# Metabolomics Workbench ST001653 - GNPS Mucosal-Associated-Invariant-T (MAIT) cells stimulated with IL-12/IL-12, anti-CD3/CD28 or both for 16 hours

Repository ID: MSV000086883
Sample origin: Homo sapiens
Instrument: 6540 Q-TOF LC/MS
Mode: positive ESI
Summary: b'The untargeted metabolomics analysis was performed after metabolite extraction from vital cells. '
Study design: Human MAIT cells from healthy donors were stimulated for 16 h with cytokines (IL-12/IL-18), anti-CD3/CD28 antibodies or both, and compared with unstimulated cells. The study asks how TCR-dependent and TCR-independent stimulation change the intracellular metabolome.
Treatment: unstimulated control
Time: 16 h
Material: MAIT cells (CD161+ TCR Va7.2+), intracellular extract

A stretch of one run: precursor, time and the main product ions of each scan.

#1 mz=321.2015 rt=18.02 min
• 321.2010 999
• 173.1022 161
• 105.0711 138
• 256.1238 134
• 145.0175 123
• 217.8760 119
• 195.0591 73
• 171.0318 72
• 80.9467 57
• 247.8225 49
• 197.9712 31
• 93.0288 26
• 186.9037 22
• 252.9649 19
• 124.8302 18
• 64.0291 16
• 296.7203 13
• 278.7267 13
• 215.0660 11
• 173.1600 9
• 105.1185 9
• 217.9307 9

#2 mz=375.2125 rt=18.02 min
• 375.2124 999
• 301.1765 243
• 203.8201 222
• 359.2183 183
• 313.0969 136
• 287.2025 136
• 244.2643 125
• 89.0588 111
• 326.8769 108
• 219.0987 97
• 118.0618 95
• 90.9771 94
• 271.1857 93
• 157.0844 78
• 329.2037 74
• 151.0727 69
• 360.0689 58
• 317.1661 57
• 331.0807 54
• 343.2217 44
• 60.0830 39
• 318.1681 37

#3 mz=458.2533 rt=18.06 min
• 119.0847 999
• 135.0794 576
• 120.0896 523
• 324.3607 451
• 214.9167 350
• 196.1131 200
• 428.0719 191
• 311.1252 166
• 107.9671 161
• 276.9158 154
• 415.2144 136
• 343.1847 129
• 371.2339 126
• 80.9464 125
• 346.8147 123
• 281.1394 121
• 244.1821 112
• 133.0634 103
• 403.2361 103
• 278.9183 84
• 277.1382 79
• 129.0516 78

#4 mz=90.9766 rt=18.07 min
• 60.9285 999
• 66.3753 92

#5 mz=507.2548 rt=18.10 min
• 507.2572 999
• 451.1903 210
• 133.9904 62
• 304.8940 60
• 177.1138 52
• 394.7606 50
• 422.1852 47
• 407.2036 46
• 350.8360 44
• 334.1684 43
• 183.1566 30
• 80.0203 28
• 395.1320 27
• 336.9294 27
• 299.1681 24
• 315.1492 22
• 146.1021 21
• 423.8364 20
• 286.9221 19
• 302.8671 18
• 372.9885 17
• 440.8135 15

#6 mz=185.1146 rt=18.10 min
• 130.1577 999
• 74.0965 581
• 100.9672 312
• 100.9562 305
• 84.9584 267
• 99.9676 193
• 98.9613 188
• 116.9728 154
• 101.9673 151
• 131.1652 69
• 98.9799 44

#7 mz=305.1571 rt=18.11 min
• 305.1575 999
• 91.0538 176
• 213.2417 163
• 226.9505 113
• 202.1100 97
• 92.0574 96
• 64.9765 41
• 139.9611 35
• 197.8766 24

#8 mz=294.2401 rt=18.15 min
• 294.2425 999
• 90.9757 735
• 126.0521 436
• 81.0530 408
• 133.0608 265
• 212.9442 198
• 107.0868 161
• 127.0713 147
• 82.9430 146
• 132.0863 136
• 185.1310 135
• 235.9327 135
• 205.9077 123
• 244.9278 100
• 122.0346 80
• 66.0774 37
• 81.0936 32

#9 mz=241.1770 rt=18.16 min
• 71.0854 999
• 101.9624 421
• 123.9931 166
• 143.0878 154
• 227.1739 58

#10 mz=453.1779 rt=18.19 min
• 124.1070 999
• 80.9474 693
• 253.0986 514
• 295.1454 498
• 169.0872 378
• 107.0090 377
• 265.1786 367
• 176.0772 356
• 253.1379 336
• 311.0200 282
• 235.1284 241
• 407.7897 235
• 435.2737 221
• 438.1723 221
• 327.2266 186
• 162.0994 182
• 411.2394 169
• 349.9204 104
• 420.7571 100
• 265.2097 90
• 295.1775 87
• 368.1666 78

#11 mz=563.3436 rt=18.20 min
• 563.3429 999
• 234.1178 125
• 298.8201 91
• 191.0681 89
• 378.1812 89
• 309.2430 81
• 435.3564 64
• 322.1665 56
• 514.9468 55
• 317.1738 51
• 535.9303 50
• 169.1670 50
• 350.2655 44
• 475.6651 43
• 429.8637 40
• 309.2744 39
• 464.2697 32
• 365.0077 29
• 428.8243 28
• 429.1227 25
• 367.3258 23
• 403.6955 21

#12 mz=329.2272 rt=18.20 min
• 329.2270 999
• 137.0641 272
• 290.1132 257
• 284.2960 234
• 312.2202 229
• 194.9349 194
• 85.9978 177
• 193.0818 159
• 311.2274 95
• 128.0693 67
• 126.8766 59
• 206.1433 51
• 250.1070 43
• 211.8827 43
• 264.1626 42
• 312.2519 42
• 114.0212 35
• 165.9801 33
• 213.0891 32
• 195.1673 32
• 170.8824 22
• 206.0578 22

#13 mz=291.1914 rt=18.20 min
• 90.9764 999
• 81.0534 963
• 160.1331 925
• 259.1648 824
• 122.0799 542
• 275.1617 512
• 234.9006 443
• 221.1498 394
• 291.1939 379
• 121.0987 342
• 275.1244 329
• 250.2484 158
• 81.0787 91
• 91.0064 81
• 272.2501 70
• 259.2100 68
• 91.0167 56
• 160.1875 52
• 122.1140 51
• 153.9422 48

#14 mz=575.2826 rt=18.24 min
• 575.2837 999
• 570.4227 80
• 212.1680 72
• 378.7681 52
• 493.2736 46
• 445.2562 44
• 288.9209 44
• 328.8303 43
• 455.3294 27
• 304.8969 26
• 461.1391 25
• 459.2485 23
• 453.9409 19
• 191.1027 19
• 216.9187 18
• 506.6517 18
• 135.1147 17
• 304.8080 16
• 335.1834 15
• 544.7610 13
• 567.0247 13
• 488.1843 12

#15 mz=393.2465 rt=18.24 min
• 336.1854 999
• 318.2381 773
• 333.2030 523
• 343.2210 511
• 261.1796 488
• 279.1521 415
• 108.0541 402
• 123.0393 364
• 335.1837 345
• 265.1793 294
• 306.2505 291
• 225.1095 273
• 376.2716 269
• 183.1709 249
• 147.0763 242
• 361.2317 234
• 86.0575 221
• 331.2004 218
• 293.3290 205
• 281.0135 179
• 293.1677 157
• 82.9428 157

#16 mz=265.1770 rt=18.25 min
• 80.9471 999
• 125.9617 810
• 104.0270 559
• 192.0482 533
• 90.9775 421
• 236.1200 419
• 145.0872 316
• 139.1083 301
• 166.0982 266
• 96.9387 262
• 69.0668 165
• 177.2056 115
• 145.1111 77
• 139.1313 67
• 166.1265 53
• 91.0056 50
• 160.1858 45

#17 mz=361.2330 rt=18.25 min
• 361.2326 999
• 90.9756 675
• 181.0318 460
• 158.9641 320
• 137.0632 313
• 299.3123 219
• 240.2302 205
• 76.9977 199
• 115.0565 180
• 301.1767 171
• 137.0968 171
• 271.1296 146
• 165.0878 127
• 305.2072 122
• 303.1867 121
• 202.1302 99
• 229.1538 98
• 303.0310 94
• 222.0963 88
• 172.9300 87
• 346.2708 71
• 80.9453 63

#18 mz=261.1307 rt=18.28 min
• 261.1299 999
• 88.0742 124
• 206.1492 100
• 72.0886 57
• 203.9080 42
• 166.9535 31
• 156.8847 26
• 62.9534 12
• 206.1841 9
• 234.7472 8
• 101.8947 7
• 88.1141 6
• 206.2131 6

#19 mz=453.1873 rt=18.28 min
• 453.1850 999
• 271.8927 85
• 254.8976 65
• 67.0144 64
• 201.0341 64
• 417.2224 51
• 184.8843 48
• 388.1644 46
• 438.2231 41
• 380.1586 37
• 397.1951 34
• 289.7827 27
• 451.5126 23
• 295.0579 21
• 435.4027 19
• 381.1584 19
• 228.2079 18
• 375.6692 17
• 438.2488 17
• 254.9316 17
• 382.8189 16
• 241.3024 16

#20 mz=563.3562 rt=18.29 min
• 563.3635 999
• 80.9474 180
• 190.1168 168
• 226.9491 117
• 319.2237 81
• 197.0533 76
• 409.1619 57
• 478.7152 56
• 343.1480 56
• 506.2725 55
• 277.2142 55
• 522.2698 53
• 547.3309 47
• 522.6419 41
• 480.4403 38
• 309.8333 30
• 295.2970 28
• 80.9701 24
• 552.9753 18
• 326.8646 17
• 561.7281 15
• 496.2616 11

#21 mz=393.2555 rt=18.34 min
• 361.2343 999
• 393.2549 890
• 321.2204 568
• 206.0152 367
• 128.0606 357
• 261.1759 331
• 277.1388 307
• 220.1417 273
• 319.1860 246
• 80.9467 219
• 107.0861 213
• 375.2330 206
• 254.1086 168
• 125.1377 146
• 362.2368 143
• 343.2213 142
• 281.8890 122
• 361.1932 113
• 349.2638 82
• 362.9311 81
• 124.9363 71
• 269.1220 71

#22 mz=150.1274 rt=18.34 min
• 94.0771 999
• 150.1260 803
• 136.1070 711
• 134.0938 668
• 92.9734 517
• 88.0125 454
• 96.9359 229
• 67.9323 209
• 109.0701 172
• 105.0782 70
• 94.1199 55
• 127.0325 52

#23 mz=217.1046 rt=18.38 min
• 217.1041 999
• 132.9570 464
• 82.9446 377
• 163.1333 247
• 155.0667 193
• 75.0430 184
• 83.1142 142
• 136.9310 135
• 95.9608 85
• 81.0430 54
• 180.9438 39
• 132.9911 35
• 105.0386 28
• 82.9743 24

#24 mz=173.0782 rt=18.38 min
• 146.0836 999
• 86.0499 760
• 113.9630 442
• 132.8990 102
• 97.9445 81
• 86.0896 59
• 146.1238 55

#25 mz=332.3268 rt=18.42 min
• 119.0848 999
• 284.2906 336
• 162.8770 305
• 228.1097 285
• 122.0829 248
• 273.6976 247
• 215.1020 205
• 88.0731 180
• 213.2382 172
• 260.1519 159
• 261.1461 153
• 287.1499 143
• 177.0887 142
• 124.9923 120
• 178.9868 117
• 102.0470 109
• 317.3005 80
• 119.1604 76
• 259.1674 71
• 236.1493 70
• 315.1864 59
• 314.3075 44

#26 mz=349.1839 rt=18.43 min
• 349.1851 999
• 133.0851 207
• 82.9460 105
• 236.8885 93
• 167.9093 90
• 208.9095 79
• 90.9773 57
• 235.0948 49
• 187.0038 44
• 148.9967 33
• 233.8077 28
• 281.1976 26
• 81.0633 22
• 300.7253 16
• 167.9398 13
• 187.0365 9

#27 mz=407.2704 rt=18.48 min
• 376.2525 999
• 210.1473 814
• 375.2553 666
• 327.2660 643
• 111.0833 642
• 343.2187 475
• 389.2578 447
• 321.1995 441
• 90.9760 434
• 250.1391 379
• 223.1632 349
• 187.1431 315
• 363.2112 296
• 174.1329 275
• 133.0845 272
• 377.2597 251
• 223.0905 244
• 357.1652 239
• 269.0980 211
• 401.4780 174
• 210.1830 157
• 285.2400 157

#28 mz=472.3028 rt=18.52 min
• 472.3003 999
• 278.9191 190
• 220.9322 181
• 87.0427 170
• 441.7975 138
• 281.7956 138
• 317.1361 137
• 277.1746 135
• 103.0352 133
• 259.9465 130
• 280.9078 125
• 374.1883 123
• 327.1869 122
• 218.9048 115
• 443.2682 110
• 207.0957 108
• 80.0194 92
• 456.2884 81
• 309.2787 67
• 326.1881 64
• 308.0715 59
• 201.0634 55

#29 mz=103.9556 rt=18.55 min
• 79.0539 999
• 64.5389 62

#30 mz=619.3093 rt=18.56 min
• 619.3083 999
• 251.0876 107
• 80.9473 99
• 491.2127 87
• 288.9232 75
• 321.1169 72
• 488.6761 61
• 117.0895 59
• 349.8592 59
• 520.7698 54
• 305.0586 54
• 290.9217 51
• 551.0782 43
• 445.8642 43
• 330.9066 40
• 273.8689 38
• 495.7573 37
• 299.0758 31
• 495.3148 28
• 564.2865 28
• 485.9318 27
• 289.1429 26

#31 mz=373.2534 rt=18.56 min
• 373.2509 999
• 262.8534 129
• 166.0605 114
• 275.1658 103
• 342.2131 68
• 211.1006 66
• 146.9110 58
• 246.8534 58
• 291.8486 55
• 338.2748 50
• 327.2335 37
• 302.1991 28
• 343.8342 21
• 300.9069 13
• 146.9357 12
• 287.8135 11
• 159.8836 10
• 166.0981 8
• 287.3415 8
• 229.2764 7
• 162.8648 6

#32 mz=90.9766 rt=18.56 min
• 60.9856 999
• 72.5225 81
• 67.5521 78
• 61.0174 67

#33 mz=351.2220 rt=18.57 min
• 351.2214 999
• 80.9470 638
• 321.1989 612
• 97.0650 432
• 293.1740 406
• 289.1850 340
• 333.1305 338
• 175.0948 322
• 156.9821 300
• 181.0350 295
• 218.1708 268
• 262.1482 245
• 277.0508 239
• 109.0746 213
• 319.1493 209
• 179.1254 193
• 252.1265 185
• 285.1403 145
• 170.9592 103
• 336.0818 97
• 251.0638 96
• 237.1114 89

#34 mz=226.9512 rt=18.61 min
• 90.9771 999
• 184.0994 335
• 67.0530 316
• 81.0686 301
• 83.0856 297
• 140.8937 289
• 213.0653 254
• 209.0467 250
• 174.0543 198
• 121.0740 192
• 95.0839 154

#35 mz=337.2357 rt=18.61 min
• 337.2362 999
• 80.9471 440
• 81.0687 366
• 279.2340 302
• 114.9843 211
• 275.1112 150
• 191.9839 107
• 215.0692 85
• 116.0537 67
• 148.0850 63
• 279.2782 46
• 308.3164 38
• 80.9867 28
• 242.1339 24

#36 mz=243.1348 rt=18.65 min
• 88.0742 999
• 200.0919 496
• 226.1817 489
• 84.9528 441
• 203.1254 359
• 102.0911 337
• 232.8564 89
• 174.9176 78
• 88.1059 77

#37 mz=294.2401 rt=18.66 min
• 90.9759 999
• 294.2391 744
• 161.0926 293
• 137.1326 194
• 81.0543 159
• 238.1025 76
• 236.9947 70
• 250.2475 65
• 221.1185 43

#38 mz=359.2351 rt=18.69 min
• 359.2375 999
• 116.0521 403
• 96.0538 345
• 325.3666 254
• 90.9750 218
• 263.1615 187
• 256.2585 183
• 324.3632 182
• 243.1302 176
• 153.0874 173
• 214.9164 130
• 247.0392 60
• 270.9744 59
• 86.0122 53
• 297.1592 45
• 268.1754 39
• 116.0998 32
• 162.1296 27
• 96.0952 21
• 325.0748 21

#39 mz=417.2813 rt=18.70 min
• 417.2806 999
• 101.1078 120
• 174.1318 84
• 387.2440 53
• 333.1986 49
• 183.0969 33
• 231.0902 32
• 311.1927 30
• 363.1782 28
• 82.9426 24
• 247.1314 24
• 303.8614 21
• 387.2805 20

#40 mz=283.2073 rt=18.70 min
• 90.9764 999
• 181.9742 521
• 80.9481 503
• 152.8955 312
• 173.8625 270
• 89.0593 206
• 64.0931 72
• 152.9292 45
• 91.0231 44

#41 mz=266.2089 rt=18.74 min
• 195.0314 999
• 132.9857 786
• 229.8059 738
• 133.0157 100
• 229.8835 75
• 208.0910 72

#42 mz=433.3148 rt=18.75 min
• 433.3173 999
• 82.9438 226
• 314.7966 198
• 366.1653 197
• 261.0739 193
• 233.1500 176
• 90.9755 132
• 161.0933 130
• 253.0872 128
• 240.0949 125
• 259.1626 123
• 354.8588 122
• 377.1896 99
• 237.1054 98
• 167.1140 98
• 388.2806 92
• 235.0903 74
• 317.1674 71
• 271.1071 69
• 392.1907 67
• 213.0445 62
• 195.0583 54

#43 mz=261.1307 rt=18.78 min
• 261.1303 999
• 149.0818 147
• 203.0676 110
• 95.0451 96
• 116.8756 67
• 80.9493 18
• 203.0965 18
• 253.0990 7

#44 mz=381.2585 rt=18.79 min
• 381.2613 999
• 213.9193 275
• 223.0565 202
• 363.2465 185
• 261.0814 165
• 82.9454 158
• 151.0708 155
• 103.0718 150
• 277.1380 113
• 280.1201 95
• 342.9786 62
• 344.1910 56
• 248.8793 46
• 240.2263 46
• 213.9686 34
• 244.9056 34
• 275.0086 33
• 261.1134 32
• 91.0961 28
• 171.0638 27
• 343.0049 20
• 351.3605 17

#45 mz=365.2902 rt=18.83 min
• 321.1188 999
• 126.0524 916
• 71.0851 701
• 319.2387 477
• 262.2143 450
• 116.0692 400
• 90.9742 396
• 240.2325 343
• 209.1161 327
• 265.1350 305
• 252.8926 294
• 121.0994 252
• 307.2717 245
• 263.2116 240
• 323.1540 219
• 361.4159 203
• 264.1303 186
• 293.3172 182
• 333.2060 180
• 331.1450 173
• 192.8533 157
• 82.9426 152

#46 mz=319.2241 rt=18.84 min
• 319.2215 999
• 249.1171 467
• 184.8886 296
• 80.9481 290
• 189.0395 268
• 287.1089 268
• 263.1544 260
• 182.8903 213
• 302.2834 205
• 201.1248 187
• 280.1886 175
• 105.0694 152
• 245.0046 138
• 289.1875 124
• 228.8189 116
• 279.1270 113
• 69.0686 104
• 288.8235 78
• 213.7903 56
• 188.1996 45
• 195.8296 43
• 80.9736 25

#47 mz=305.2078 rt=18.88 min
• 305.2089 999
• 90.9771 235
• 129.0220 173
• 275.1568 149
• 161.1346 107
• 205.1161 55
• 99.0823 51
• 95.0839 51
• 110.9916 17
• 90.0431 14

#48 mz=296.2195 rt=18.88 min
• 69.0676 999
• 92.0618 773
• 145.8828 667
• 84.0811 660
• 218.9187 635
• 90.9771 548
• 281.1316 438
• 282.2798 275
• 197.0904 252
• 97.9379 242
• 155.9836 236
• 225.1125 148
• 74.9332 97
• 69.1033 61
• 147.1255 50
• 92.1026 43
• 85.1201 40

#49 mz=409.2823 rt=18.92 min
• 409.2789 999
• 142.0238 406
• 262.1619 207
• 351.2732 198
• 135.0762 164
• 307.2234 160
• 123.0387 132
• 351.3081 130
• 90.9773 124
• 186.9108 119
• 297.0847 118
• 95.0471 117
• 322.1612 115
• 352.2828 111
• 139.0363 106
• 99.0420 105
• 219.1292 95
• 350.2050 93
• 306.2177 91
• 216.9203 80
• 356.2921 80
• 91.9785 79

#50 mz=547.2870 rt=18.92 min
• 547.2860 999
• 217.1127 67
• 218.9220 63
• 64.9761 41
• 263.9401 38
• 280.8892 37
• 381.1441 37
• 219.1693 30
• 374.1768 22
• 424.8650 20
• 480.0522 20
• 433.2858 17
• 376.1817 17
• 191.1016 16
• 513.3903 16
• 220.9345 14
• 261.1862 13
• 331.1561 12
• 412.7437 11
• 205.7588 11
• 468.2285 11
• 393.3047 10

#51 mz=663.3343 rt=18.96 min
• 663.3347 999
• 392.9133 33
• 306.8927 30
• 216.9218 30
• 529.8354 27
• 458.8401 27
• 221.1177 25
• 393.3112 25
• 646.3729 25
• 390.8729 25
• 529.2313 21
• 264.9305 20
• 628.3023 19
• 327.1930 15
• 463.1860 15
• 655.3782 14
• 483.0799 13
• 586.6832 13
• 659.5652 12
• 246.9453 12
• 394.2122 12
• 597.3298 11

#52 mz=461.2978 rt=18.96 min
• 393.3079 999
• 126.0526 670
• 335.3035 626
• 138.0650 502
• 394.3086 390
• 244.9058 388
• 425.3004 363
• 130.9821 346
• 284.1913 337
• 218.9155 329
• 267.1577 300
• 290.2429 296
• 207.1341 285
• 415.1682 274
• 395.1736 265
• 261.0269 250
• 337.0140 243
• 278.8950 243
• 379.2045 241
• 385.1932 230
• 401.2610 223
• 233.1134 221

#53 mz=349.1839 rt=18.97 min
• 349.1824 999
• 212.9036 217
• 275.1624 171
• 148.0825 101
• 311.1428 93
• 319.1839 93
• 84.9584 88
• 64.9765 74
• 289.1727 51
• 80.9471 50
• 164.8854 42
• 330.0333 25
• 137.0579 14
• 132.1534 13

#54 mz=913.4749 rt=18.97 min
• 913.4738 999
• 203.1796 228
• 504.8382 127
• 352.8997 125
• 584.7804 100
• 563.2256 87
• 722.1983 66
• 763.5771 62
• 226.9452 58
• 869.1297 58
• 846.2500 56
• 624.0316 46
• 696.3656 41
• 799.6144 29
• 192.8511 28
• 724.0254 28
• 315.0975 27
• 866.0107 27
• 879.4865 26
• 713.1495 25
• 732.7965 24
• 859.0435 24

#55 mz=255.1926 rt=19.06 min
• 81.0675 999
• 85.9994 929
• 115.9620 798
• 198.8913 568
• 86.0800 178
• 95.0542 126
• 108.9663 115
• 81.0994 67

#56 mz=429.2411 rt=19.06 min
• 90.9764 999
• 158.9618 898
• 241.2326 446
• 264.8391 439
• 226.9467 421
• 429.2388 353
• 133.0823 330
• 412.3583 299
• 363.1399 245
• 159.9000 225
• 88.0752 200
• 211.0892 136
• 414.2930 134
• 64.9771 104
• 81.0170 94
• 379.0330 74
• 128.0673 71
• 91.0695 53
• 229.7437 50
• 175.1455 48

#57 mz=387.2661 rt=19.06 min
• 387.2682 999
• 288.1980 319
• 215.1251 299
• 286.1115 259
• 283.1245 217
• 218.1561 185
• 335.8711 158
• 252.8727 152
• 184.8876 112
• 109.1022 108
• 146.1190 104
• 184.9729 97
• 275.1196 75
• 192.1964 74
• 191.1512 67
• 147.1804 56
• 235.9565 47
• 356.8069 34
• 89.8880 34
• 288.2444 27
• 365.2549 22
• 119.9321 21

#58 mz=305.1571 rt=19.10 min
• 305.1575 999
• 247.1310 84
• 225.1161 77
• 123.0399 66
• 90.9747 49
• 236.1998 48
• 189.2077 37
• 276.1662 34
• 111.1161 30
• 275.9762 10
• 225.1598 9
• 289.9809 8
• 236.2451 8
• 76.1066 6

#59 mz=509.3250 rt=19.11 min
• 509.3230 999
• 142.9377 120
• 101.0582 106
• 272.2867 106
• 85.0661 105
• 209.1133 97
• 327.1210 95
• 475.7355 88
• 183.0670 83
• 378.8106 79
• 466.3296 79
• 465.3340 75
• 288.9219 72
• 265.1414 69
• 486.7802 69
• 427.8244 66
• 446.1400 59
• 409.3036 57
• 304.1031 51
• 377.2292 50
• 490.4120 50
• 493.4348 48

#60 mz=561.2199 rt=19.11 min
• 561.2173 999
• 127.0751 235
• 475.1847 79
• 518.2234 75
• 90.9759 69
• 288.9213 64
• 459.1881 62
• 73.0641 56
• 466.6785 56
• 389.1543 52
• 432.8416 51
• 546.2148 41
• 133.0867 39
• 350.8860 35
• 499.5319 33
• 473.7316 32
• 432.2622 31
• 357.9078 30
• 274.0822 30
• 485.5146 30
• 373.1411 29
• 150.9760 28

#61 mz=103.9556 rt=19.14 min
• 60.0799 999
• 63.2684 55

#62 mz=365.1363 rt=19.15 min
• 365.1345 999
• 307.2700 372
• 240.2326 257
• 81.0691 202
• 263.2171 178
• 207.0972 140
• 82.9471 129
• 262.2168 111
• 308.2726 110
• 251.1131 108
• 324.2479 105
• 213.0643 99
• 333.2303 98
• 321.1431 86
• 325.1060 85
• 322.3082 85
• 305.1308 83
• 304.8376 81
• 321.1197 74
• 348.2486 72
• 189.0429 70
• 336.7276 68

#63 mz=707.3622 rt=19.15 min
• 707.3599 999
• 194.9326 79
• 133.0810 74
• 385.2151 67
• 524.2368 59
• 349.2318 51
• 696.9482 50
• 594.7610 49
• 557.3396 44
• 662.4592 43
• 640.2657 38
• 442.2961 37
• 288.9164 31
• 370.8283 30
• 595.7429 28
• 693.2643 27
• 673.3261 26
• 551.3141 25
• 461.6970 24
• 226.9454 21
• 268.1871 19
• 587.5759 18
